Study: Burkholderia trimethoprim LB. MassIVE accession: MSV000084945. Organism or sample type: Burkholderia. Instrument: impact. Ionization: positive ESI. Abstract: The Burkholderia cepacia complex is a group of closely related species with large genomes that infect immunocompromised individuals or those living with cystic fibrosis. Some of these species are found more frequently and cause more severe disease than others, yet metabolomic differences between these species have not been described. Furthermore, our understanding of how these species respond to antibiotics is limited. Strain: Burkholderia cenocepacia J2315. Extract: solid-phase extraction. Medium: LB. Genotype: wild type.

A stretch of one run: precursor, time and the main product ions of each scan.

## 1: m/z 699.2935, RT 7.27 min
439.3193 / 28.8
326.2273 / 13.0
324.2508 / 11.6
262.0253 / 10.2
261.0233 / 95.1
246.1333 / 15.0
245.1293 / 62.7
230.1277 / 10.0
229.1686 / 21.8
228.1479 / 8.9
227.0332 / 17.4
212.1598 / 14.9
211.1574 / 100.0
200.1512 / 16.9
199.0363 / 16.1
195.1248 / 7.7
183.1604 / 62.5
120.0882 / 11.7
116.0781 / 19.1
86.1018 / 34.8
72.0850 / 7.8
70.0693 / 45.8

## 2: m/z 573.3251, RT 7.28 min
461.3165 / 5.3
450.8178 / 5.3
450.3158 / 10.8
392.2540 / 4.9
348.2242 / 8.8
344.1501 / 4.7
279.1620 / 5.2
261.0240 / 4.8
251.1661 / 9.2
247.0900 / 9.5
244.1440 / 5.1
230.1721 / 14.6
229.1683 / 100.0
223.1681 / 5.3
219.0929 / 16.3
211.1568 / 7.8
183.1603 / 10.9
171.0868 / 13.1
116.0771 / 7.9
110.0777 / 30.2
86.1012 / 5.8
70.0690 / 39.0

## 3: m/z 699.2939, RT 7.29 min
583.3596 / 8.4
439.3172 / 19.8
342.2025 / 9.3
326.2270 / 13.7
324.2481 / 14.0
262.0265 / 8.8
261.0231 / 86.1
246.1324 / 13.1
245.1287 / 59.5
229.1686 / 19.3
228.1477 / 9.9
227.0336 / 16.4
212.1592 / 9.9
211.1567 / 100.0
200.1515 / 22.6
199.0367 / 15.5
183.1601 / 58.1
120.0877 / 12.8
116.0776 / 19.8
86.1016 / 32.1
72.0850 / 9.1
70.0690 / 47.2

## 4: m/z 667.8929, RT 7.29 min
583.3598 / 9.2
508.3811 / 11.2
411.3221 / 6.3
409.3049 / 8.7
344.2027 / 10.0
342.2030 / 7.4
310.2308 / 11.7
246.1310 / 12.8
245.1282 / 100.0
244.1445 / 12.1
230.1283 / 7.7
229.1681 / 31.4
227.1154 / 7.9
213.1721 / 8.5
211.1564 / 8.2
201.1357 / 5.7
197.1405 / 5.6
183.1600 / 6.1
116.0783 / 6.5
101.0773 / 6.8
86.1015 / 16.2
70.0693 / 26.0

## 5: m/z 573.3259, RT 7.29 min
461.3147 / 4.4
450.8180 / 4.6
450.3166 / 9.3
348.2258 / 5.1
263.1568 / 4.6
261.0220 / 6.3
251.1648 / 10.2
247.0888 / 9.1
230.1700 / 12.4
229.1684 / 100.0
223.1682 / 5.4
219.0929 / 18.3
211.1578 / 7.8
183.1599 / 8.9
171.0876 / 12.0
116.0776 / 7.6
110.0778 / 25.2
86.1014 / 6.2
70.0691 / 33.3

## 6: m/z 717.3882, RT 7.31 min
715.4586 / 9.9
607.3812 / 17.4
583.3582 / 15.3
508.3091 / 11.1
409.2327 / 19.6
381.2363 / 9.4
344.2031 / 8.7
342.2018 / 9.5
326.2278 / 10.2
263.1548 / 8.7
261.0226 / 8.1
246.1320 / 8.6
245.1286 / 100.0
244.1443 / 12.5
230.1269 / 15.0
229.1689 / 44.8
217.1468 / 9.1
215.1524 / 33.1
183.1597 / 8.2
169.1430 / 10.6
86.1018 / 12.8
70.0690 / 23.5

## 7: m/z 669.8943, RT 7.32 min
667.9287 / 15.0
556.3702 / 9.4
555.8697 / 14.7
411.3216 / 12.1
344.2023 / 30.6
342.2022 / 15.2
310.2328 / 11.1
245.1283 / 67.0
244.1431 / 10.9
230.1710 / 11.3
230.1270 / 14.3
229.1685 / 100.0
229.1326 / 11.3
227.1158 / 15.8
213.1729 / 18.2
212.1152 / 21.6
211.1571 / 16.1
201.1355 / 25.2
183.1598 / 11.9
116.0774 / 9.6
86.1014 / 20.5
70.0690 / 49.0

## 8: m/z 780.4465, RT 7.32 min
360.2154 / 9.0
327.2299 / 17.0
326.2277 / 100.0
277.0184 / 13.8
261.0237 / 5.5
245.1293 / 31.5
244.1445 / 9.6
230.1735 / 7.2
230.1268 / 6.0
229.1684 / 57.8
215.1505 / 6.2
211.1573 / 6.5
183.1624 / 6.5
86.1014 / 13.1
72.0852 / 5.3
70.0690 / 19.0

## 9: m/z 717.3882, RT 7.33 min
607.3822 / 18.8
583.3588 / 19.2
508.3075 / 12.3
455.2949 / 9.3
410.2352 / 7.4
409.2336 / 16.6
381.2350 / 8.9
342.2023 / 10.5
326.2245 / 8.0
263.1543 / 9.2
246.1341 / 8.2
245.1286 / 100.0
244.1434 / 15.8
230.1281 / 11.8
229.1688 / 49.1
227.1152 / 7.7
215.1520 / 38.5
169.1430 / 18.4
116.0780 / 7.9
86.1009 / 9.0
72.0847 / 7.1
70.0692 / 26.2

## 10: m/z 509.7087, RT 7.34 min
344.2036 / 14.9
263.0191 / 15.6
262.0258 / 16.4
261.0229 / 100.0
245.9983 / 7.1
229.1693 / 9.4
229.1322 / 6.4
227.1162 / 14.8
227.0338 / 20.8
217.1474 / 15.5
212.0091 / 7.7
199.1200 / 11.7
199.0358 / 23.7
120.0875 / 4.9
118.0931 / 13.4
116.0767 / 4.9
86.1014 / 6.0
72.0849 / 9.3
70.0690 / 35.0

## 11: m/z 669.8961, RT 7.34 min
667.9297 / 18.9
583.3591 / 13.3
555.8715 / 13.7
455.2913 / 11.9
411.3211 / 21.8
344.2032 / 52.0
312.2470 / 23.0
245.1285 / 40.3
244.1447 / 16.4
230.1727 / 14.2
229.1689 / 100.0
229.1325 / 15.6
227.1166 / 27.6
213.1730 / 38.3
212.1156 / 21.7
211.1569 / 14.6
201.1357 / 33.4
199.1195 / 14.6
185.1764 / 13.9
183.1600 / 14.9
86.1015 / 21.1
70.0694 / 53.8

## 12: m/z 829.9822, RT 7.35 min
828.4818 / 9.1
827.4793 / 15.6
583.3591 / 10.2
424.2801 / 6.4
344.2036 / 4.5
325.2077 / 5.7
246.1327 / 12.1
245.1278 / 100.0
244.1433 / 7.5
230.1275 / 4.2
229.1677 / 7.9
227.1156 / 4.4
226.1335 / 4.2
197.1399 / 4.5
86.1010 / 5.1
70.0692 / 8.1

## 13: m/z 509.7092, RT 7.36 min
344.2024 / 15.5
263.0193 / 14.2
262.0266 / 12.3
261.0227 / 100.0
245.9984 / 8.6
245.1417 / 10.2
229.1683 / 10.7
229.1322 / 4.4
227.1167 / 13.9
227.0333 / 19.5
217.1467 / 17.6
212.0088 / 8.3
199.1199 / 8.2
199.0367 / 23.0
120.0878 / 5.0
118.0930 / 14.6
86.1015 / 4.1
72.0851 / 8.8
70.0689 / 29.1

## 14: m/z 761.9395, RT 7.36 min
759.4818 / 25.2
733.5071 / 14.9
658.4182 / 12.7
658.0840 / 13.9
434.2664 / 12.3
383.2531 / 53.4
325.2066 / 15.3
321.1753 / 23.7
310.2314 / 14.0
286.1941 / 12.1
245.1288 / 41.5
244.1444 / 100.0
230.1718 / 12.0
230.1265 / 10.8
229.1689 / 87.3
226.1332 / 15.1
211.1568 / 16.2
197.1403 / 13.5
183.1603 / 15.6
169.1434 / 10.7
147.0853 / 11.9
70.0692 / 34.5

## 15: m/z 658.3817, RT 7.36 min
584.3608 / 4.8
583.3580 / 13.3
574.3881 / 4.7
573.8844 / 10.2
573.3841 / 20.7
524.3499 / 6.1
523.8469 / 5.4
455.2927 / 6.2
414.2431 / 9.1
342.2019 / 7.5
246.1314 / 13.3
245.1283 / 100.0
230.1274 / 9.9
229.1683 / 6.4
217.1461 / 5.7
211.1562 / 7.3
197.1405 / 4.8
120.0879 / 6.3
86.1015 / 8.9
84.0496 / 5.9
72.0847 / 12.6
70.0693 / 28.2

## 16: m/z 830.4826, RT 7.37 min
828.4838 / 7.7
827.4818 / 13.7
620.4163 / 4.2
583.3578 / 7.2
424.2806 / 7.2
409.3060 / 4.1
344.2032 / 4.1
325.2069 / 5.7
246.1310 / 12.3
245.1281 / 100.0
244.1441 / 4.8
230.1277 / 4.2
229.1682 / 9.5
197.1399 / 5.1
86.1014 / 6.5
70.0689 / 7.8

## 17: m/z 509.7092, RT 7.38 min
345.2098 / 4.2
344.2014 / 14.0
268.1826 / 4.7
263.0196 / 15.4
262.0266 / 13.4
261.0231 / 100.0
245.9996 / 9.5
245.1431 / 8.5
229.1699 / 6.5
229.1325 / 5.6
227.1168 / 13.1
227.0331 / 21.5
217.1468 / 17.2
212.0080 / 9.7
199.1200 / 10.8
199.0363 / 23.4
136.0838 / 5.8
120.0873 / 4.9
118.0930 / 16.1
72.0848 / 7.6
70.0691 / 29.0

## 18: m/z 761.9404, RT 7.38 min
733.5063 / 11.8
658.4169 / 15.1
409.3071 / 9.1
384.2557 / 9.7
383.2520 / 51.9
325.2065 / 15.2
321.1762 / 12.0
310.2320 / 12.2
286.1941 / 17.8
245.1292 / 31.6
244.1445 / 100.0
230.1726 / 10.4
229.1681 / 74.2
226.1324 / 15.8
213.1722 / 9.8
211.1567 / 9.5
197.1398 / 8.9
183.1604 / 10.0
169.1445 / 9.8
147.0848 / 13.0
86.1015 / 8.1
70.0692 / 29.8

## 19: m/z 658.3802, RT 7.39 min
584.3615 / 4.9
583.3588 / 15.8
573.8849 / 10.4
573.3850 / 13.0
523.8473 / 5.6
455.2919 / 6.8
414.2422 / 7.6
342.2018 / 13.9
246.1313 / 11.0
245.1280 / 100.0
230.1274 / 6.4
229.1685 / 7.9
227.1161 / 5.2
217.1460 / 5.8
211.1556 / 6.6
205.1093 / 5.5
183.1603 / 6.6
120.0882 / 8.0
101.0767 / 5.7
86.1009 / 6.6
72.0850 / 11.4
70.0692 / 22.4

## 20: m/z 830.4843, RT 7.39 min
828.4835 / 9.3
827.4791 / 15.2
583.3592 / 8.6
424.2815 / 4.7
246.1313 / 11.2
245.1279 / 100.0
244.1440 / 8.0
230.1311 / 4.6
229.1684 / 11.5
101.0768 / 4.6
86.1015 / 6.8
70.0689 / 12.3

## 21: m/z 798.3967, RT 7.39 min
796.4977 / 7.7
697.4352 / 9.0
697.1034 / 22.9
696.7680 / 49.8
696.4346 / 78.0
696.0999 / 75.7
630.9108 / 5.5
630.4097 / 9.7
583.3609 / 10.7
455.2948 / 5.7
342.2017 / 6.0
246.1311 / 11.8
245.1281 / 100.0
244.1443 / 6.0
229.1678 / 7.8
228.1476 / 12.7
215.1522 / 11.0
200.1516 / 29.5
101.0767 / 5.7
86.1021 / 6.6
72.0850 / 9.3
70.0691 / 10.7

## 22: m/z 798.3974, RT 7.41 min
796.4990 / 4.9
795.9889 / 4.5
697.4351 / 6.0
697.1016 / 20.8
696.7668 / 48.9
696.4335 / 80.1
696.0983 / 66.3
630.9100 / 6.8
630.4077 / 7.8
583.3599 / 12.5
455.2928 / 5.5
342.2021 / 9.3
246.1313 / 10.1
245.1281 / 100.0
229.1676 / 5.7
228.1477 / 14.7
215.1524 / 8.3
200.1514 / 29.3
101.0772 / 5.5
86.1014 / 6.0
72.0848 / 7.5
70.0693 / 12.1

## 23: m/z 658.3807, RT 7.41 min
583.3607 / 16.8
574.3893 / 5.8
573.8864 / 11.1
573.3825 / 13.2
523.8483 / 6.4
455.2929 / 6.7
414.2439 / 10.4
342.2019 / 11.2
261.0229 / 5.6
246.1325 / 12.6
245.1285 / 100.0
229.1692 / 6.8
217.1463 / 6.4
211.1573 / 7.4
205.1101 / 11.1
188.0817 / 8.8
183.1600 / 7.4
120.0878 / 8.0
101.0771 / 6.5
86.1022 / 7.0
72.0847 / 13.7
70.0691 / 26.5

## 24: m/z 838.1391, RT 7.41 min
827.4780 / 8.0
654.4033 / 4.7
653.4015 / 8.7
584.3615 / 5.0
583.3589 / 9.4
455.2914 / 5.3
453.2720 / 6.1
360.2133 / 4.6
342.2028 / 5.2
340.1816 / 5.8
246.1313 / 12.8
245.1281 / 100.0
244.1434 / 5.2
230.1266 / 4.0
229.1690 / 8.4
226.1329 / 7.0
86.1018 / 4.6
70.0690 / 8.5

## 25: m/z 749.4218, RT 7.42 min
583.3594 / 4.6
491.2638 / 11.1
376.1915 / 15.7
360.2137 / 7.4
263.1555 / 13.6
261.0226 / 25.8
245.1298 / 11.2
244.1460 / 4.1
233.1416 / 4.3
230.1721 / 11.6
229.1684 / 100.0
229.1136 / 7.0
227.1162 / 4.8
136.0833 / 5.3
120.0882 / 8.4
116.0776 / 4.4
86.1019 / 4.8
72.0849 / 4.7
70.0689 / 12.8

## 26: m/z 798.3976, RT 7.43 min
697.4341 / 6.7
697.1027 / 22.1
696.7669 / 46.2
696.4329 / 73.6
696.0994 / 61.1
630.9097 / 5.4
630.4092 / 7.8
584.3633 / 4.0
583.3585 / 10.8
455.2925 / 4.4
342.2021 / 8.3
246.1309 / 11.0
245.1277 / 100.0
229.1688 / 6.9
228.1484 / 10.8
215.1521 / 7.6
200.1514 / 29.8
86.1011 / 4.4
72.0851 / 6.9
70.0692 / 12.1

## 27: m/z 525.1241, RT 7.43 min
508.1406 / 6.3
507.1404 / 26.4
397.0773 / 9.8
396.0850 / 15.8
395.0820 / 100.0
280.9778 / 7.5
279.9834 / 6.0
278.9799 / 62.4
263.9546 / 13.8
261.0233 / 8.2
231.9825 / 7.0
230.9751 / 4.4
229.1688 / 7.0
147.0672 / 18.4
142.0950 / 8.2
118.0390 / 12.8
116.0772 / 6.0
115.0934 / 15.5
110.0771 / 4.1
98.0667 / 5.7
86.0651 / 31.2
70.0691 / 8.8

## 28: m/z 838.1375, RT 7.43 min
827.4806 / 7.8
653.4008 / 7.7
583.3590 / 9.1
455.2939 / 5.4
453.2710 / 4.3
342.2027 / 6.3
340.1822 / 6.9
246.1318 / 12.2
245.1277 / 100.0
229.1689 / 5.4
86.1023 / 4.4
70.0689 / 7.7

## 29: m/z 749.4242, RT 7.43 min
583.3611 / 4.1
491.2628 / 15.1
376.1926 / 20.7
360.2120 / 12.1
263.1556 / 14.8
261.0231 / 32.9
245.1315 / 13.5
244.1455 / 6.9
230.1708 / 11.8
230.1270 / 5.3
229.1687 / 100.0
229.1144 / 8.8
136.0838 / 6.9
120.0881 / 8.1
116.0778 / 6.1
86.1021 / 4.7
72.0850 / 4.0
70.0691 / 16.4

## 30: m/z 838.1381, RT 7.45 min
827.4786 / 6.2
654.4056 / 4.5
653.4009 / 9.8
583.3595 / 10.7
455.2919 / 5.2
453.2721 / 6.6
342.2018 / 5.6
340.1830 / 5.6
246.1313 / 10.9
245.1280 / 100.0
229.1690 / 5.1
70.0688 / 7.8

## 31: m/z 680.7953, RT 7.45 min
365.2408 / 5.5
337.2438 / 9.9
261.0228 / 26.6
245.1420 / 4.6
231.1304 / 10.3
230.1274 / 100.0
213.0995 / 5.5
183.1608 / 4.0
70.0690 / 14.4

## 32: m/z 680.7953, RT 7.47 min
365.2399 / 7.7
337.2437 / 11.2
261.0226 / 27.6
245.1432 / 4.2
231.1306 / 10.3
230.1271 / 100.0
217.1469 / 4.7
213.0994 / 5.7
183.1603 / 4.9
70.0691 / 15.7

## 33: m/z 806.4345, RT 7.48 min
611.3906 / 7.3
594.3596 / 6.1
365.2411 / 6.8
360.2130 / 5.4
337.2432 / 6.9
245.1286 / 6.2
231.1309 / 10.5
230.1272 / 100.0
229.1682 / 8.7
213.0998 / 6.3
183.1606 / 7.4
70.0692 / 14.0

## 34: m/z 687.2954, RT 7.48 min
473.1883 / 5.8
427.3181 / 16.4
263.0190 / 7.3
262.0269 / 10.4
261.0231 / 85.8
250.1328 / 9.9
245.9988 / 5.8
245.1321 / 4.8
230.1283 / 6.7
229.1687 / 8.1
227.0335 / 23.1
222.1375 / 5.2
216.1552 / 11.4
215.1521 / 100.0
212.0085 / 7.5
211.1566 / 6.3
199.0366 / 20.0
185.1770 / 5.3
183.1609 / 9.0
116.0769 / 4.5
86.1013 / 6.4
70.0692 / 21.6

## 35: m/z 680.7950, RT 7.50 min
365.2404 / 7.5
337.2436 / 11.5
261.0228 / 27.2
245.1429 / 5.0
231.1300 / 10.1
230.1273 / 100.0
217.1463 / 4.2
213.0999 / 6.1
183.1602 / 4.7
70.0690 / 15.0

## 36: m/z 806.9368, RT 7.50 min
611.3898 / 7.1
594.3628 / 5.5
365.2402 / 6.4
360.2137 / 4.2
337.2441 / 6.8
245.1306 / 6.9
244.1442 / 4.6
231.1304 / 12.7
230.1270 / 100.0
229.1690 / 9.4
213.0991 / 5.2
211.1579 / 4.4
183.1596 / 6.1
155.0913 / 7.6
70.0688 / 13.0

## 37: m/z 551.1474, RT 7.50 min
549.1615 / 14.4
292.1665 / 9.7
291.1628 / 100.0
262.0276 / 7.7
261.0229 / 61.9
245.9988 / 16.8
245.1423 / 5.5
244.0059 / 11.9
230.1270 / 18.5
229.1683 / 4.3
227.0336 / 43.4
217.1488 / 4.2
214.0240 / 6.7
213.0152 / 8.9
212.0086 / 20.2
199.0365 / 53.9
183.1591 / 4.9
155.0905 / 5.6
136.0840 / 5.6
123.0740 / 12.4
86.1019 / 4.3
70.0693 / 18.9

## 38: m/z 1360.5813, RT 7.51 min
1257.2745 / 5.5
1256.7754 / 5.6
1256.2665 / 6.0
1102.6478 / 10.4
1101.6466 / 35.6
1100.6444 / 58.0
872.5237 / 4.9
871.5247 / 9.5
839.4988 / 15.4
838.4936 / 31.1
827.4824 / 4.6
609.3749 / 8.6
595.3630 / 24.5
594.3605 / 100.0
507.2917 / 8.9
440.2776 / 5.9
366.2438 / 4.0
365.2404 / 19.1
360.2134 / 5.8
337.2442 / 4.5
261.0233 / 17.6
245.1381 / 11.0

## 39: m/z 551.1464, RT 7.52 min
549.1629 / 14.1
303.1635 / 5.2
292.1647 / 14.9
291.1629 / 100.0
263.0196 / 6.7
262.0249 / 5.9
261.1142 / 4.6
261.0226 / 57.6
245.9994 / 16.6
244.0070 / 10.6
230.1277 / 23.1
229.1688 / 5.4
228.0368 / 5.8
227.0334 / 44.0
213.0146 / 8.3
212.0091 / 20.6
199.0364 / 50.1
181.0971 / 4.7
155.0912 / 5.4
123.0731 / 10.5
86.1012 / 5.8
70.0691 / 21.1

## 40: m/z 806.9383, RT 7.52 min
611.3903 / 5.1
594.3569 / 8.7
365.2377 / 6.3
360.2153 / 7.1
337.2439 / 9.5
261.0221 / 4.4
245.1303 / 16.3
244.1440 / 7.9
231.1303 / 13.6
230.1272 / 100.0
229.1678 / 18.2
215.1514 / 5.1
213.1353 / 5.4
213.0983 / 4.7
211.1559 / 6.3
183.1594 / 9.0
155.0904 / 5.3
70.0693 / 17.6

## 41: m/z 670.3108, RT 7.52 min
661.8442 / 4.8
661.3410 / 7.2
391.2599 / 4.1
344.2015 / 6.2
316.2051 / 8.5
308.2147 / 4.2
263.0184 / 5.6
262.0251 / 6.9
261.0228 / 48.6
245.1320 / 4.6
230.1280 / 4.8
229.1682 / 12.4
228.1478 / 4.9
227.0326 / 6.9
216.1560 / 10.5
215.1520 / 100.0
200.1515 / 5.5
199.0352 / 4.5
183.1611 / 4.7
86.1012 / 5.6
70.0693 / 12.2

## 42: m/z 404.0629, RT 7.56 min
387.0769 / 7.7
386.0747 / 37.0
358.0781 / 11.7
343.0537 / 7.7
328.0297 / 6.6
325.0427 / 5.5
311.0792 / 8.2
310.0715 / 6.7
296.0547 / 15.3
287.0214 / 9.3
271.0074 / 5.1
270.0120 / 10.1
269.0097 / 100.0
242.0170 / 7.8
241.0131 / 57.4
225.9886 / 5.9
213.0159 / 7.0
207.0232 / 8.1
118.0719 / 19.8

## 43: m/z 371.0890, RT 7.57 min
356.0860 / 27.3
324.1087 / 19.5
323.1047 / 46.6
240.0648 / 89.6
238.0493 / 37.6
225.0413 / 18.0
193.0668 / 100.0
192.0595 / 77.7
184.0121 / 24.7
178.0429 / 34.4
148.0844 / 18.8
146.0688 / 29.6

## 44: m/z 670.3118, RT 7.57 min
661.8436 / 6.1
661.3436 / 4.7
563.2755 / 4.2
316.2057 / 7.3
308.2172 / 6.8
263.0189 / 5.7
262.0246 / 6.2
261.0226 / 50.2
245.1290 / 4.9
244.1433 / 4.6
230.1274 / 4.7
229.1683 / 15.7
227.0326 / 6.9
216.1545 / 12.9
215.1520 / 100.0
211.1573 / 4.2
200.1511 / 4.7
199.0376 / 6.4
86.1015 / 5.5
70.0691 / 15.1

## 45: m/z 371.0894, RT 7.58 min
356.0871 / 18.9
323.1032 / 58.0
240.0658 / 100.0
238.0484 / 39.4
193.0668 / 89.8
192.0593 / 81.1
184.0125 / 30.1
178.0443 / 28.9
171.0398 / 15.4
148.0836 / 16.2
146.0679 / 29.6

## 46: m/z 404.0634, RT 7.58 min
387.0789 / 7.8
386.0744 / 43.1
358.0781 / 12.4
343.0537 / 10.8
328.0309 / 8.1
325.0422 / 6.9
311.0807 / 7.8
310.0702 / 6.4
296.0549 / 14.6
287.0212 / 7.4
271.0084 / 6.4
270.0130 / 13.2
269.0096 / 100.0
242.0169 / 7.7
241.0126 / 66.8
225.9903 / 5.6
213.0164 / 6.6
207.0228 / 10.2
144.0526 / 4.5
118.0720 / 19.8

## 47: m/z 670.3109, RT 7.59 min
661.8434 / 5.1
661.3387 / 5.5
316.2050 / 10.4
308.2134 / 4.7
263.0187 / 6.3
262.0260 / 7.0
261.0232 / 45.4
245.1323 / 6.3
244.1451 / 5.2
230.1278 / 8.3
229.1678 / 12.6
228.1472 / 4.3
227.0324 / 5.2
216.1553 / 10.5
215.1517 / 100.0
211.1556 / 4.8
200.1510 / 9.5
199.0362 / 6.8
183.1607 / 4.9
116.0773 / 7.5
86.1021 / 4.8
70.0689 / 18.0

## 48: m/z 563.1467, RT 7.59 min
531.1523 / 8.6
365.0566 / 9.6
364.0654 / 14.3
363.0621 / 82.8
344.2022 / 15.1
342.2018 / 5.7
300.0472 / 14.7
245.1416 / 7.0
232.1103 / 18.4
229.1687 / 21.9
217.1473 / 6.4
199.1559 / 9.0
199.1201 / 6.2
182.1005 / 7.0
181.0965 / 100.0
171.1590 / 10.7
120.0879 / 7.0
118.0931 / 7.6
116.0774 / 13.4
86.1010 / 4.5
72.0847 / 8.2
70.0692 / 35.6

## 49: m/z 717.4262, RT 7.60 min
583.3557 / 10.2
509.3813 / 8.4
508.3792 / 28.7
455.2945 / 9.4
409.3043 / 19.8
345.2058 / 14.2
344.2021 / 100.0
342.2029 / 10.2
310.2303 / 17.8
301.1689 / 16.1
261.0229 / 8.5
247.1430 / 7.4
245.1279 / 19.8
244.1428 / 12.8
229.1683 / 22.7
229.1315 / 15.2
227.1159 / 44.1
211.1569 / 7.8
199.1193 / 20.4
183.1598 / 7.7
86.1012 / 15.1
70.0687 / 26.5

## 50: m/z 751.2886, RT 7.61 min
491.3162 / 9.2
263.1544 / 4.8
263.0196 / 7.5
262.0255 / 8.9
261.0230 / 78.5
245.9988 / 4.7
245.1286 / 14.8
235.1578 / 8.1
230.1720 / 10.8
229.1683 / 100.0
227.0326 / 17.4
211.1572 / 4.6
199.0366 / 12.3
183.1598 / 4.8
136.0838 / 6.8
70.0691 / 18.8

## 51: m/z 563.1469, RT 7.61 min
531.1505 / 8.9
365.0594 / 6.7
364.0634 / 13.3
363.0621 / 79.6
344.2025 / 10.4
333.0117 / 4.6
300.0475 / 15.6
245.1427 / 7.9
232.1109 / 15.5
229.1681 / 17.7
227.1161 / 4.6
217.1474 / 5.5
199.1551 / 6.0
182.1006 / 9.6
181.0965 / 100.0
171.1597 / 6.4
120.0881 / 8.6
118.0931 / 4.6
116.0774 / 10.8
86.1013 / 5.7
72.0852 / 8.5
70.0692 / 21.1

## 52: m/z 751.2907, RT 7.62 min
491.3160 / 7.7
263.0196 / 8.2
262.0262 / 9.6
261.0231 / 81.2
245.9985 / 4.5
245.1287 / 7.3
235.1584 / 9.6
230.1718 / 10.4
229.1686 / 100.0
227.0332 / 17.6
212.0085 / 4.2
199.0366 / 14.1
136.0838 / 7.7
70.0694 / 16.2

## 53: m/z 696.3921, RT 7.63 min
630.9058 / 9.8
630.4073 / 6.1
584.3610 / 4.2
583.3604 / 14.2
580.8719 / 4.9
455.2910 / 4.1
342.2016 / 8.9
246.1323 / 7.6
245.1276 / 100.0
244.1461 / 6.3
230.1279 / 6.0
229.1683 / 12.5
228.1479 / 7.2
217.1484 / 4.3
215.1541 / 4.3
200.1509 / 19.0
120.0884 / 5.6
116.0769 / 4.5
86.1018 / 6.2
84.0489 / 5.4
72.0847 / 6.9
70.0688 / 16.3

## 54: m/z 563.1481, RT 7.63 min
531.1504 / 13.2
365.0604 / 7.2
364.0644 / 16.7
363.0618 / 81.9
344.2028 / 11.4
342.2021 / 5.7
300.0470 / 13.4
245.1410 / 7.0
232.1110 / 14.8
229.1692 / 12.3
217.1470 / 6.9
199.1564 / 8.2
182.1000 / 8.2
181.0968 / 100.0
171.1596 / 7.8
120.0877 / 6.7
118.0930 / 5.3
116.0776 / 11.8
86.1007 / 5.3
72.0848 / 6.2
70.0694 / 20.9

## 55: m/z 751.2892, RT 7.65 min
491.3141 / 7.0
263.0190 / 6.8
262.0259 / 9.3
261.0226 / 78.6
245.9980 / 4.4
245.1281 / 6.9
235.1583 / 8.9
230.1715 / 10.5
229.1683 / 100.0
227.0331 / 19.7
199.0363 / 14.7
136.0833 / 7.4
70.0691 / 15.1

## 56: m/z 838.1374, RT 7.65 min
653.3998 / 9.9
583.3596 / 13.8
455.2942 / 5.8
453.2702 / 7.4
342.1995 / 6.9
340.1841 / 6.1
246.1313 / 10.7
245.1276 / 100.0
244.1432 / 11.6
230.1266 / 6.2
229.1679 / 14.4
226.1325 / 5.2
70.0692 / 11.2

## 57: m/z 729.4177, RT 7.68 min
638.3900 / 8.1
631.4116 / 8.5
630.9094 / 23.7
630.4087 / 32.1
584.3616 / 9.5
583.3585 / 27.9
580.8723 / 7.5
464.2816 / 11.2
463.7805 / 21.5
455.2930 / 13.1
345.2048 / 14.1
344.2021 / 100.0
342.2021 / 15.4
245.1431 / 8.8
229.1322 / 12.4
228.1476 / 25.9
227.1161 / 33.1
200.1510 / 56.3
199.1194 / 16.7
86.1015 / 9.7
72.0848 / 16.0
70.0691 / 20.1

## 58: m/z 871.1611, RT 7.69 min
869.5098 / 19.6
869.0089 / 16.4
843.5355 / 8.1
654.4031 / 6.5
653.3990 / 16.0
583.3593 / 19.4
455.2896 / 8.6
453.2726 / 12.3
345.2056 / 18.2
344.2016 / 100.0
342.2010 / 10.3
340.1807 / 10.2
247.1423 / 6.6
245.1274 / 44.1
230.1285 / 6.3
229.1673 / 7.9
229.1315 / 6.7
227.1162 / 28.4
226.1318 / 6.2
199.1196 / 8.8
86.1013 / 6.0
70.0688 / 12.8

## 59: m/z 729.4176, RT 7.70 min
638.3884 / 8.3
631.4102 / 9.3
630.9100 / 22.9
630.4087 / 30.9
584.3606 / 9.2
583.3580 / 28.4
580.8710 / 8.0
464.2816 / 10.9
463.7805 / 22.8
455.2923 / 14.8
345.2057 / 17.3
344.2022 / 100.0
342.2013 / 18.0
245.1429 / 8.4
229.1316 / 10.5
228.1474 / 25.1
227.1160 / 34.5
200.1511 / 53.3
199.1194 / 15.7
86.1013 / 10.0
72.0848 / 16.6
70.0691 / 20.3

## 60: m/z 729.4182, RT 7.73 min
631.4111 / 9.8
630.9109 / 26.3
630.4096 / 32.3
584.3624 / 9.8
583.3589 / 29.9
580.8718 / 8.3
464.2815 / 12.5
463.7803 / 25.1
455.2920 / 14.9
345.2055 / 18.0
344.2019 / 100.0
342.2020 / 17.4
245.1425 / 8.8
229.1319 / 10.7
228.1476 / 25.8
227.1160 / 32.2
200.1513 / 54.2
199.1198 / 16.3
183.1235 / 7.5
86.1014 / 7.9
72.0849 / 17.4
70.0691 / 20.5

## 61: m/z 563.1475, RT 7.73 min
531.1503 / 11.4
365.0588 / 8.6
364.0648 / 15.1
363.0617 / 90.5
300.0471 / 15.2
232.1107 / 19.0
182.0995 / 10.5
181.0966 / 100.0
70.0689 / 5.4

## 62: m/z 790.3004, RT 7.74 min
530.3293 / 6.5
302.1674 / 5.3
261.0228 / 32.8
230.1718 / 11.5
229.1684 / 100.0
227.0325 / 8.2
199.0368 / 5.3
155.0907 / 24.6
127.0938 / 9.3
120.0879 / 5.5
70.0691 / 11.0

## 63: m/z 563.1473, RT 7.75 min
531.1506 / 10.0
365.0587 / 7.7
364.0648 / 15.2
363.0619 / 82.4
333.0138 / 5.4
300.0478 / 15.8
232.1111 / 14.8
182.1003 / 9.4
181.0967 / 100.0
